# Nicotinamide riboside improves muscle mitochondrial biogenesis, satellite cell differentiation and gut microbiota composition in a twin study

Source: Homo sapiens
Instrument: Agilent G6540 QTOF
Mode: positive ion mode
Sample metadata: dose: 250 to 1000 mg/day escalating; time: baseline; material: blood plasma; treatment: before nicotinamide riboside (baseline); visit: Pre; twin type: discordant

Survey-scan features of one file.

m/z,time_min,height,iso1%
378.328,5.01,4.9e2,-
145.076,5.01,3.9e2,-
226.160,5.02,7.5e2,-
59.060,5.02,4.7e2,-
382.379,5.03,1.1e3,-
326.992,5.03,7.5e2,-
395.356,5.03,7.2e2,-
272.232,5.03,5.5e2,-
311.313,5.03,4.3e2,-
188.127,5.03,3.8e2,-
209.137,5.04,7.3e2,-
425.366,5.04,5.7e2,-
266.222,5.04,4.6e2,-
761.047,5.05,2.4e3,-
259.005,5.05,1.9e3,-
234.982,5.05,1.2e3,-
1163.049,5.05,6.8e2,-
784.032,5.05,5.9e2,-
628.499,5.05,5.1e2,-
363.310,5.05,4.8e2,-
348.974,5.06,1.2e3,-
237.232,5.06,6.0e2,-
408.368,5.07,1.4e3,-
270.959,5.07,1.1e3,-
556.441,5.07,9.3e2,-
380.337,5.08,1.2e3,39
158.067,5.08,8.7e2,-
199.128,5.08,5.5e2,-
226.189,5.08,4.3e2,-
155.083,5.08,3.9e2,-
365.344,5.08,3.9e2,-
241.155,5.09,1.9e3,-
208.133,5.09,6.8e2,-
218.920,5.09,6.2e2,-
174.124,5.09,5.0e2,-
312.325,5.09,3.9e2,-
180.050,5.10,2.2e3,-
413.267,5.10,1.2e3,-
237.169,5.10,6.8e2,-
513.418,5.10,5.7e2,-
215.138,5.10,5.0e2,-
469.394,5.10,4.8e2,-
196.022,5.10,4.3e2,-
391.283,5.11,1.1e3,-
212.149,5.11,9.1e2,-
527.433,5.11,7.5e2,-
145.097,5.11,6.2e2,-
114.056,5.11,5.2e2,-
571.462,5.11,5.0e2,-
216.922,5.12,1.3e3,-
298.025,5.12,1.1e3,-
284.911,5.12,5.5e2,-
386.122,5.12,4.9e2,-
130.085,5.12,4.2e2,-
330.097,5.12,3.8e2,-
158.964,5.13,2.1e3,-
103.039,5.13,9.0e2,-
122.054,5.13,6.9e2,-
131.081,5.13,6.4e2,-
125.021,5.13,6.1e2,-
227.175,5.13,5.0e2,-
60.081,5.14,1.7e3,-
430.161,5.14,1.6e3,-
452.394,5.14,1.3e3,-
200.069,5.14,7.2e2,-
228.022,5.14,6.4e2,-
679.506,5.14,6.3e2,-
196.126,5.14,5.3e2,-
334.136,5.14,4.2e2,-
154.027,5.15,1.0e3,-
143.118,5.15,7.9e2,-
501.197,5.15,5.3e2,-
158.092,5.15,5.1e2,-
217.992,5.15,4.9e2,-
599.233,5.15,4.3e2,-
359.122,5.16,1.3e3,-
160.108,5.16,8.3e2,-
225.130,5.16,5.1e2,-
256.174,5.16,4.1e2,-
496.420,5.17,1.2e3,-
156.112,5.17,6.0e2,-
644.491,5.17,5.1e2,-
384.345,5.17,3.9e2,-
707.491,5.18,6.2e2,65
266.224,5.18,5.6e2,-
537.534,5.18,5.5e2,-
218.921,5.18,5.2e2,-
316.320,5.18,4.7e2,-
615.485,5.18,4.0e2,-
382.379,5.19,7.8e2,-
571.455,5.19,4.5e2,-
109.076,5.19,4.5e2,-
364.341,5.20,9.3e2,-
134.966,5.20,4.8e2,-
174.123,5.21,5.3e2,-
336.316,5.21,5.2e2,-
428.384,5.21,4.5e2,-
383.394,5.21,4.5e2,-
228.196,5.22,9.0e2,-
251.185,5.22,6.6e2,-
265.116,5.22,5.8e2,-
289.295,5.22,4.8e2,-
497.423,5.22,4.7e2,-
339.343,5.23,5.9e2,-
308.292,5.23,5.8e2,-
600.467,5.24,7.5e2,-
559.516,5.24,5.2e2,-
215.139,5.24,4.2e2,-
275.160,5.24,4.1e2,-
156.948,5.25,7.5e2,-
217.107,5.25,6.3e2,-
407.333,5.25,4.6e2,-
409.371,5.25,4.4e2,-
215.134,5.25,4.2e2,-
141.067,5.25,3.8e2,-
295.212,5.26,5.4e2,-
239.149,5.27,9.3e2,-
142.097,5.27,6.8e2,-
266.220,5.27,5.8e2,-
330.098,5.27,4.7e2,-
90.935,5.27,4.0e2,-
685.440,5.28,9.0e2,-
395.357,5.28,5.8e2,-
220.030,5.29,6.1e2,-
469.389,5.29,5.3e2,-
281.194,5.29,5.1e2,-
288.088,5.31,5.2e2,-
156.112,5.31,5.1e2,-
265.117,5.31,4.9e2,-
446.134,5.31,4.3e2,-
334.138,5.32,8.6e2,-
237.233,5.32,5.6e2,-
362.020,5.32,5.1e2,-
256.175,5.32,4.8e2,-
123.044,5.33,2.3e3,-
119.048,5.33,1.1e3,-
599.235,5.33,1.0e3,44
147.044,5.33,8.7e2,-
432.162,5.33,6.3e2,-
615.485,5.33,5.6e2,-
425.365,5.33,5.6e2,-
360.126,5.33,5.3e2,-
501.198,5.34,1.8e3,27
416.147,5.34,1.3e3,28
266.172,5.34,9.0e2,-
472.170,5.34,5.1e2,-
474.188,5.34,4.4e2,-
212.145,5.35,9.4e2,-
308.294,5.35,5.6e2,-
114.055,5.35,5.5e2,-
315.087,5.35,5.4e2,-
227.175,5.36,5.6e2,-
187.056,5.36,4.0e2,-
276.144,5.37,1.8e3,-
80.948,5.37,1.5e3,-
266.173,5.37,1.2e3,-
557.446,5.37,4.1e2,-
211.071,5.37,3.8e2,-
431.161,5.38,7.8e2,-
414.270,5.38,5.8e2,-
316.320,5.38,4.5e2,-
359.125,5.39,1.8e3,-
79.990,5.39,8.9e2,-
223.155,5.39,8.7e2,-
237.170,5.39,8.3e2,-
143.082,5.41,7.7e2,-
163.060,5.41,6.4e2,-
358.307,5.41,5.2e2,-
408.177,5.41,5.0e2,-
362.329,5.41,4.2e2,-
187.077,5.41,4.1e2,-
222.113,5.42,1.1e3,-
225.131,5.42,1.0e3,-
82.945,5.42,7.6e2,-
295.209,5.42,5.3e2,-
148.099,5.42,4.8e2,-
308.293,5.42,4.2e2,-
212.175,5.43,5.6e2,-
172.107,5.43,5.4e2,-
89.059,5.43,5.1e2,-
388.356,5.43,4.2e2,-
386.124,5.44,1.2e3,-
377.323,5.44,8.7e2,-
224.095,5.44,4.4e2,-
378.326,5.44,4.3e2,-
221.026,5.45,2.3e3,-
457.160,5.45,6.4e2,-
243.290,5.45,4.8e2,-
289.070,5.45,4.7e2,-
188.103,5.46,1.8e3,-
227.174,5.46,1.0e3,-
138.058,5.46,1.0e3,-
391.283,5.46,8.3e2,35
569.381,5.46,4.4e2,-
406.329,5.47,1.1e3,-
376.301,5.47,1.1e3,-
212.144,5.47,7.6e2,-
364.340,5.48,8.2e2,-
450.318,5.48,6.4e2,-
182.137,5.48,4.2e2,-
